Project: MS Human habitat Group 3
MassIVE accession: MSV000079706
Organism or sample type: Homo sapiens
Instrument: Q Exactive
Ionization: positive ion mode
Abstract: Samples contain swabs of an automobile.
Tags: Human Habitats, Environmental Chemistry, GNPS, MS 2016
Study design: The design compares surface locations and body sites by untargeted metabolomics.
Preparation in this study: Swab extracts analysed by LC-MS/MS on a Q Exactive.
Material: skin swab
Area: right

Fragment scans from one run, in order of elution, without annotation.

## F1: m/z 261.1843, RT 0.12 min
261.1844:100.0
205.1241:5.2
150.0296:4.8
149.0233:35.1
116.0547:4.2
87.0454:7.3

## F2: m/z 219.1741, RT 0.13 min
219.1775:100.0
205.1599:5.9
203.1458:16.0
179.1087:6.2
179.0943:7.4
161.0979:11.8
145.1029:5.0
137.0608:5.5
87.0453:18.5
83.0865:4.8

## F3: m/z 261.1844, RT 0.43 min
261.1842:100.0
193.9417:6.0
149.0232:54.8
87.0450:7.6

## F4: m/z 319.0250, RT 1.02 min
319.0251:100.0
267.1254:5.1
259.1178:7.5
151.0769:5.4
139.0402:7.9
125.0610:7.6
109.0655:8.9
99.0452:7.2
87.0565:6.8
86.0977:6.5

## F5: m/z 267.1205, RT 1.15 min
267.1198:100.0
241.0416:4.4
209.0816:4.2
166.0886:4.3
123.0820:5.4
121.0666:4.4
109.0664:5.4
103.0405:4.1
99.0445:8.1
95.0506:4.4

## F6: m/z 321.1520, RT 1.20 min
321.1518:62.5
305.1467:1.6
304.1447:16.8
303.1411:100.0
160.0594:1.0

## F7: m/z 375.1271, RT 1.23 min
375.1258:100.0
330.1100:2.1
329.1025:13.6
313.1262:10.5
311.0962:4.9
299.0904:8.6
231.0877:2.3
137.0612:5.5
87.0566:6.5
86.0976:2.6

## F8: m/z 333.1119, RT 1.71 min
333.1152:100.0
288.0988:2.9
276.1132:4.2
275.1097:24.7
233.0695:1.6
214.1434:2.1
168.0735:4.3
167.0701:35.2
138.0631:3.3
137.0596:30.4

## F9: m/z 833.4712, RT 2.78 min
833.4703:100.0
181.0495:1.5

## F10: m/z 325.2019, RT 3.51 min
325.2046:64.7
163.1118:100.0
125.0977:58.4
123.0805:69.9
109.0652:61.7
107.0858:66.1
99.0456:70.7
97.0652:58.1
95.0860:83.5
81.0704:58.6

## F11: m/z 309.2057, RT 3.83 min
309.2094:81.1
291.2001:98.1
151.1118:63.8
127.1118:63.5
125.0962:92.6
123.0805:89.4
109.1014:78.3
107.0859:77.7
99.0444:100.0
95.0859:64.7

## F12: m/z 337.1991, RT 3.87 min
337.1979:100.0
152.1433:14.8
133.1014:10.0
125.0962:12.4
123.0805:10.9
109.0650:8.7
107.0859:12.4
95.0859:14.7
93.0713:9.4
81.0704:11.2

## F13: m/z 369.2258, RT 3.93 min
369.2247:100.0
209.1172:7.4
125.0962:9.4
119.0872:7.2
109.1016:9.0
107.0858:9.6
95.0870:11.0
93.0714:7.5
89.0602:11.4
81.0704:11.4

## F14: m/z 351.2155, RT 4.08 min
351.2139:100.0
123.0805:13.9
114.0916:10.1
109.1015:11.0
109.0650:11.7
107.0858:18.2
99.0444:17.2
95.0860:16.9
93.0702:12.9
81.0704:14.4

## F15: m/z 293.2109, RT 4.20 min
277.1480:94.1
177.0546:95.3
165.1273:71.3
151.1117:73.1
123.0805:62.6
107.0858:73.7
99.0808:61.3
95.0860:73.5
95.0496:100.0
93.0703:68.5

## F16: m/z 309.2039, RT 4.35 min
291.2000:84.4
275.2049:89.7
125.0963:60.8
123.0806:73.2
109.1015:63.1
107.0859:81.4
99.0445:100.0
95.0870:86.3
93.0704:75.6
81.0705:69.7

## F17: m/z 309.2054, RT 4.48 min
291.1948:89.2
275.2049:73.6
125.0962:71.1
123.0806:85.7
121.1013:69.3
107.0858:92.6
99.0444:97.2
95.0861:100.0
93.0703:83.1
81.0705:95.1

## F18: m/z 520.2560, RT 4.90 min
520.2625:4.3
340.2841:6.4
324.2841:3.6
323.2772:25.8
322.2737:100.0
242.0326:21.7
224.0220:7.9
107.0837:3.7
89.0581:4.6
81.0685:3.8

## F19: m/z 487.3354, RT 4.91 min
469.3336:61.1
125.0962:75.9
121.1013:58.9
109.1027:76.7
107.0858:100.0
95.0860:88.2
93.0714:79.7
89.0602:69.0
83.0861:55.8
81.0704:94.1

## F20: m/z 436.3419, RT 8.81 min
378.9740:3.5
376.8117:3.7
236.8937:3.8
212.0294:3.1
181.7792:3.5
167.0361:18.6
150.0285:13.0
149.0233:100.0
122.1464:3.5
95.9656:3.0

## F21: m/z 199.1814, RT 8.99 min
199.1805:46.1
194.9433:51.9
177.9586:23.3
158.9633:48.3
155.9745:25.7
153.9562:22.6
146.9612:75.0
135.9454:30.3
128.9509:100.0
100.0761:29.2
